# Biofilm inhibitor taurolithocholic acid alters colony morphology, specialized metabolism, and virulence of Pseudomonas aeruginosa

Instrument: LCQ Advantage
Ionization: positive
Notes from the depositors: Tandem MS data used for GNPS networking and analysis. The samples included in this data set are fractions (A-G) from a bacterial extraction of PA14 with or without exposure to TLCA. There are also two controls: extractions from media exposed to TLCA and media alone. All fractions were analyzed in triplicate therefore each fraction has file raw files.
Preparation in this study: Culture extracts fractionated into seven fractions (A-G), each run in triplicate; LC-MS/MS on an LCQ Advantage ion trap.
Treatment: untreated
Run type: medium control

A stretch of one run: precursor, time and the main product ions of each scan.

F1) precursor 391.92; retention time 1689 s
* m/z=112.64, int=59
* m/z=148.88, int=999
* m/z=166.65, int=462
* m/z=259.76, int=43
* m/z=260.43, int=282
* m/z=277.92, int=79
* m/z=278.65, int=999

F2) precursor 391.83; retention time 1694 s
* m/z=112.59, int=57
* m/z=148.86, int=999
* m/z=166.62, int=437
* m/z=180.66, int=56
* m/z=260.40, int=269
* m/z=278.62, int=985

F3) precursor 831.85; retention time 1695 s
* m/z=280.97, int=304
* m/z=298.52, int=114
* m/z=344.58, int=300
* m/z=354.75, int=999
* m/z=356.36, int=180
* m/z=358.70, int=150
* m/z=400.85, int=72
* m/z=413.07, int=162
* m/z=428.72, int=87
* m/z=502.82, int=285
* m/z=552.37, int=130
* m/z=572.61, int=65
* m/z=577.04, int=112
* m/z=645.34, int=179
* m/z=799.17, int=704
* m/z=816.15, int=242
* m/z=816.88, int=53
* m/z=828.34, int=574

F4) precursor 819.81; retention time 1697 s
* m/z=463.41, int=342
* m/z=480.98, int=454
* m/z=493.54, int=137
* m/z=545.98, int=485
* m/z=590.62, int=292
* m/z=623.52, int=609
* m/z=688.89, int=167
* m/z=758.52, int=661
* m/z=783.27, int=527
* m/z=786.91, int=192
* m/z=788.86, int=239
* m/z=805.11, int=381
* m/z=820.04, int=999

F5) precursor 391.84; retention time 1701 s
* m/z=112.62, int=60
* m/z=148.89, int=999
* m/z=166.66, int=417
* m/z=260.37, int=302
* m/z=278.61, int=903

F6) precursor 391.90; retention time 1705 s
* m/z=148.88, int=999
* m/z=166.63, int=452
* m/z=259.62, int=58
* m/z=260.52, int=335
* m/z=278.61, int=888

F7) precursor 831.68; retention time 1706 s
* m/z=354.63, int=108
* m/z=440.99, int=189
* m/z=491.00, int=129
* m/z=627.15, int=59
* m/z=695.63, int=193
* m/z=722.24, int=160
* m/z=736.16, int=180
* m/z=756.00, int=999
* m/z=768.27, int=198
* m/z=770.30, int=215
* m/z=793.69, int=191
* m/z=794.93, int=97
* m/z=807.29, int=133
* m/z=813.34, int=164
* m/z=814.29, int=426
* m/z=822.19, int=364

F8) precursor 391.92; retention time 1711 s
* m/z=112.59, int=42
* m/z=148.87, int=976
* m/z=165.95, int=43
* m/z=166.70, int=390
* m/z=259.16, int=52
* m/z=260.39, int=328
* m/z=278.68, int=999

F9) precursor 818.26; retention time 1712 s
* m/z=423.34, int=107
* m/z=427.91, int=93
* m/z=480.92, int=151
* m/z=595.94, int=298
* m/z=646.36, int=130
* m/z=669.18, int=231
* m/z=675.68, int=999
* m/z=705.22, int=550
* m/z=741.86, int=221
* m/z=756.98, int=381
* m/z=757.75, int=290
* m/z=785.96, int=318
* m/z=794.72, int=971
* m/z=799.42, int=582
* m/z=800.02, int=161
* m/z=801.30, int=66
* m/z=818.33, int=503

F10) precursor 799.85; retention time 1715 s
* m/z=358.31, int=492
* m/z=383.31, int=552
* m/z=387.30, int=617
* m/z=657.08, int=144
* m/z=700.20, int=870
* m/z=732.69, int=335
* m/z=740.45, int=999
* m/z=749.77, int=564
* m/z=751.60, int=252
* m/z=754.05, int=658
* m/z=782.05, int=426
* m/z=784.46, int=307
* m/z=800.23, int=208

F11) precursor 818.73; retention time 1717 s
* m/z=295.42, int=74
* m/z=491.91, int=49
* m/z=688.02, int=202
* m/z=694.24, int=161
* m/z=738.45, int=227
* m/z=772.61, int=280
* m/z=786.43, int=137
* m/z=800.07, int=215
* m/z=818.91, int=999

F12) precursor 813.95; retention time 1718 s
* m/z=248.96, int=999
* m/z=350.63, int=44
* m/z=569.54, int=244
* m/z=583.44, int=240
* m/z=617.49, int=763
* m/z=624.88, int=357
* m/z=700.89, int=127
* m/z=702.22, int=168
* m/z=712.49, int=217
* m/z=724.05, int=200
* m/z=739.42, int=99
* m/z=760.11, int=114
* m/z=783.11, int=232
* m/z=794.89, int=143
* m/z=795.93, int=318
* m/z=813.61, int=249
* m/z=814.21, int=180

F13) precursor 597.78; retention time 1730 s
* m/z=186.45, int=120
* m/z=242.60, int=221
* m/z=298.41, int=255
* m/z=346.22, int=95
* m/z=354.37, int=545
* m/z=361.85, int=184
* m/z=402.17, int=145
* m/z=410.33, int=436
* m/z=417.53, int=127
* m/z=466.38, int=194
* m/z=467.43, int=176
* m/z=484.07, int=103
* m/z=484.95, int=464
* m/z=541.11, int=999
* m/z=541.81, int=223
* m/z=578.88, int=642
* m/z=579.86, int=235
* m/z=597.85, int=110

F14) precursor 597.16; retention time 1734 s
* m/z=186.41, int=121
* m/z=242.39, int=346
* m/z=278.58, int=87
* m/z=298.46, int=669
* m/z=354.57, int=795
* m/z=361.75, int=107
* m/z=372.26, int=100
* m/z=401.88, int=87
* m/z=410.42, int=458
* m/z=417.59, int=140
* m/z=448.50, int=121
* m/z=466.81, int=510
* m/z=484.11, int=105
* m/z=484.91, int=294
* m/z=485.54, int=91
* m/z=541.14, int=920
* m/z=578.93, int=999
* m/z=579.95, int=268

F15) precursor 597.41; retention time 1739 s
* m/z=186.51, int=208
* m/z=242.43, int=158
* m/z=298.31, int=401
* m/z=299.05, int=239
* m/z=354.69, int=999
* m/z=361.57, int=141
* m/z=372.12, int=181
* m/z=410.57, int=504
* m/z=417.98, int=138
* m/z=448.64, int=221
* m/z=466.67, int=650
* m/z=467.73, int=205
* m/z=483.85, int=164
* m/z=485.10, int=485
* m/z=541.42, int=866
* m/z=578.83, int=615
* m/z=579.94, int=350
* m/z=597.03, int=135

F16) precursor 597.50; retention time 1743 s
* m/z=186.43, int=128
* m/z=242.61, int=128
* m/z=298.28, int=430
* m/z=298.91, int=100
* m/z=354.41, int=833
* m/z=355.04, int=111
* m/z=361.90, int=109
* m/z=371.97, int=99
* m/z=390.82, int=93
* m/z=410.38, int=594
* m/z=417.51, int=198
* m/z=466.63, int=487
* m/z=483.47, int=112
* m/z=484.66, int=306
* m/z=541.29, int=858
* m/z=578.88, int=999
* m/z=579.95, int=270
* m/z=595.48, int=120

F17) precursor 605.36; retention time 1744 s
* m/z=353.90, int=76
* m/z=362.39, int=100
* m/z=410.07, int=128
* m/z=418.40, int=124
* m/z=425.64, int=41
* m/z=437.01, int=65
* m/z=482.92, int=63
* m/z=493.02, int=604
* m/z=493.66, int=90
* m/z=549.17, int=999
* m/z=594.94, int=515
* m/z=596.06, int=62

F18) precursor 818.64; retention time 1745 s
* m/z=468.35, int=283
* m/z=476.98, int=175
* m/z=599.78, int=191
* m/z=688.03, int=222
* m/z=696.33, int=130
* m/z=731.54, int=999
* m/z=769.87, int=166
* m/z=800.92, int=177
* m/z=818.92, int=59

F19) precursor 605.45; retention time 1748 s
* m/z=362.42, int=62
* m/z=369.90, int=52
* m/z=410.06, int=111
* m/z=417.86, int=63
* m/z=418.62, int=122
* m/z=425.67, int=56
* m/z=437.06, int=48
* m/z=482.81, int=121
* m/z=493.13, int=659
* m/z=549.23, int=999
* m/z=594.99, int=387
* m/z=595.96, int=81

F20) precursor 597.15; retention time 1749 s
* m/z=186.41, int=108
* m/z=242.49, int=253
* m/z=278.79, int=54
* m/z=298.44, int=407
* m/z=310.65, int=83
* m/z=353.78, int=69
* m/z=354.51, int=999
* m/z=361.44, int=66
* m/z=372.22, int=92
* m/z=410.29, int=348
* m/z=417.72, int=100
* m/z=448.45, int=163
* m/z=466.68, int=477
* m/z=483.69, int=58
* m/z=484.87, int=405
* m/z=541.15, int=585
* m/z=578.92, int=749
* m/z=579.94, int=71

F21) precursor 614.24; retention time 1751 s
* m/z=278.49, int=335
* m/z=306.25, int=300
* m/z=326.55, int=271
* m/z=370.92, int=146
* m/z=403.85, int=176
* m/z=406.32, int=151
* m/z=418.37, int=299
* m/z=419.89, int=140
* m/z=427.49, int=357
* m/z=456.79, int=481
* m/z=463.77, int=242
* m/z=480.87, int=137
* m/z=498.81, int=285
* m/z=567.88, int=657
* m/z=568.95, int=307
* m/z=575.08, int=999
* m/z=604.45, int=178
* m/z=610.86, int=212

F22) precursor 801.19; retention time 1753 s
* m/z=401.98, int=133
* m/z=698.88, int=180
* m/z=721.17, int=999
* m/z=777.99, int=182
* m/z=784.73, int=477
* m/z=787.86, int=82

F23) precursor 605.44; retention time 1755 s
* m/z=362.27, int=87
* m/z=410.08, int=115
* m/z=418.42, int=108
* m/z=425.59, int=57
* m/z=436.98, int=49
* m/z=482.79, int=48
* m/z=493.11, int=455
* m/z=549.25, int=999
* m/z=594.90, int=433
* m/z=595.88, int=65

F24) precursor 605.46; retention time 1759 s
* m/z=306.40, int=60
* m/z=362.49, int=69
* m/z=410.09, int=169
* m/z=418.38, int=127
* m/z=425.58, int=85
* m/z=436.98, int=78
* m/z=482.81, int=81
* m/z=493.13, int=658
* m/z=549.21, int=999
* m/z=594.93, int=497
* m/z=596.08, int=68

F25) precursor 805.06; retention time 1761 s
* m/z=412.86, int=999
* m/z=413.99, int=924
* m/z=617.14, int=47
* m/z=647.12, int=41
* m/z=804.83, int=106

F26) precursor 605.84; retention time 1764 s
* m/z=410.30, int=84
* m/z=418.55, int=79
* m/z=425.69, int=46
* m/z=493.16, int=454
* m/z=549.26, int=999
* m/z=594.98, int=198

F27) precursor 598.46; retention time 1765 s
* m/z=242.49, int=80
* m/z=243.17, int=80
* m/z=298.69, int=166
* m/z=354.64, int=203
* m/z=355.41, int=95
* m/z=361.78, int=104
* m/z=410.40, int=164
* m/z=411.03, int=192
* m/z=418.03, int=110
* m/z=466.58, int=62
* m/z=467.83, int=75
* m/z=485.31, int=280
* m/z=485.96, int=80
* m/z=540.96, int=65
* m/z=541.68, int=999
* m/z=578.89, int=88
* m/z=579.93, int=181
* m/z=580.89, int=61

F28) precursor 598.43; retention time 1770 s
* m/z=242.68, int=97
* m/z=298.53, int=146
* m/z=299.50, int=120
* m/z=354.51, int=218
* m/z=355.70, int=139
* m/z=361.56, int=53
* m/z=402.58, int=63
* m/z=410.11, int=202
* m/z=410.95, int=231
* m/z=418.05, int=70
* m/z=418.66, int=68
* m/z=466.82, int=90
* m/z=467.91, int=107
* m/z=485.13, int=247
* m/z=541.65, int=999
* m/z=579.02, int=165
* m/z=579.96, int=125
* m/z=580.95, int=85

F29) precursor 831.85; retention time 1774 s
* m/z=246.87, int=69
* m/z=266.86, int=217
* m/z=284.49, int=999
* m/z=298.34, int=87
* m/z=344.66, int=64
* m/z=354.71, int=327
* m/z=358.55, int=111
* m/z=520.02, int=99
* m/z=568.55, int=131
* m/z=585.04, int=198
* m/z=755.11, int=214
* m/z=785.59, int=270
* m/z=786.84, int=88
* m/z=807.02, int=125

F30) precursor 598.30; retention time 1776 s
* m/z=186.50, int=62
* m/z=242.74, int=179
* m/z=298.50, int=178
* m/z=299.44, int=61
* m/z=353.72, int=60
* m/z=354.85, int=367
* m/z=402.14, int=110
* m/z=410.70, int=434
* m/z=417.64, int=73
* m/z=466.81, int=100
* m/z=467.85, int=99
* m/z=485.29, int=379
* m/z=486.05, int=94
* m/z=541.44, int=999
* m/z=542.12, int=89
* m/z=578.92, int=138
* m/z=579.93, int=162
* m/z=580.90, int=68

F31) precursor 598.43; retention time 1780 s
* m/z=178.13, int=55
* m/z=242.66, int=122
* m/z=298.36, int=102
* m/z=299.20, int=114
* m/z=346.09, int=62
* m/z=354.91, int=484
* m/z=402.49, int=94
* m/z=410.06, int=96
* m/z=411.06, int=220
* m/z=418.00, int=63
* m/z=466.77, int=94
* m/z=467.83, int=117
* m/z=485.65, int=296
* m/z=541.67, int=999
* m/z=578.98, int=150
* m/z=580.06, int=166
* m/z=580.99, int=61
* m/z=598.30, int=59

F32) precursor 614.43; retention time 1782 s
* m/z=278.44, int=264
* m/z=305.48, int=283
* m/z=322.17, int=655
* m/z=356.86, int=292
* m/z=357.89, int=185
* m/z=361.64, int=592
* m/z=391.89, int=184
* m/z=418.31, int=999
* m/z=426.31, int=310
* m/z=454.90, int=276
* m/z=464.05, int=157
* m/z=498.12, int=156
* m/z=510.49, int=208
* m/z=557.77, int=189
* m/z=568.73, int=528
* m/z=574.79, int=363
* m/z=575.91, int=541
* m/z=611.18, int=210

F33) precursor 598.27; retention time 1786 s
* m/z=242.73, int=95
* m/z=298.59, int=233
* m/z=353.56, int=102
* m/z=354.37, int=380
* m/z=355.16, int=299
* m/z=408.85, int=93
* m/z=410.34, int=234
* m/z=411.14, int=309
* m/z=418.09, int=135
* m/z=466.71, int=165
* m/z=467.58, int=128
* m/z=484.32, int=113
* m/z=485.16, int=231
* m/z=485.88, int=176
* m/z=541.42, int=999
* m/z=542.19, int=184
* m/z=578.88, int=395
* m/z=579.86, int=259

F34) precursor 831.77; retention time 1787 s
* m/z=268.51, int=109
* m/z=284.35, int=211
* m/z=354.62, int=696
* m/z=358.68, int=52
* m/z=383.05, int=307
* m/z=428.55, int=96
* m/z=430.31, int=63
* m/z=437.61, int=160
* m/z=459.88, int=489
* m/z=563.77, int=343
* m/z=688.48, int=278
* m/z=694.98, int=147
* m/z=725.35, int=139
* m/z=816.91, int=96
* m/z=827.59, int=349
* m/z=830.15, int=400
* m/z=831.43, int=999

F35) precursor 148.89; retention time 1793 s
* m/z=84.46, int=24
* m/z=103.65, int=25
* m/z=105.72, int=18
* m/z=106.64, int=11
* m/z=116.58, int=188
* m/z=119.47, int=20
* m/z=129.59, int=46
* m/z=130.79, int=18
* m/z=134.49, int=79
* m/z=148.84, int=999

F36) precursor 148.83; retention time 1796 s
* m/z=92.59, int=21
* m/z=102.66, int=57
* m/z=104.96, int=38
* m/z=114.23, int=23
* m/z=116.52, int=334
* m/z=121.04, int=57
* m/z=122.13, int=64
* m/z=129.58, int=28
* m/z=134.53, int=147
* m/z=145.84, int=34
* m/z=146.47, int=19
* m/z=148.81, int=999

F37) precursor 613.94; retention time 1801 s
* m/z=193.67, int=195
* m/z=324.36, int=247
* m/z=386.63, int=206
* m/z=390.67, int=185
* m/z=417.72, int=357
* m/z=450.21, int=191
* m/z=456.79, int=190
* m/z=462.86, int=527
* m/z=463.87, int=209
* m/z=480.76, int=186
* m/z=497.86, int=153
* m/z=498.68, int=430
* m/z=556.76, int=258
* m/z=567.04, int=153
* m/z=574.91, int=999
* m/z=576.01, int=242
* m/z=592.89, int=149
* m/z=610.90, int=434
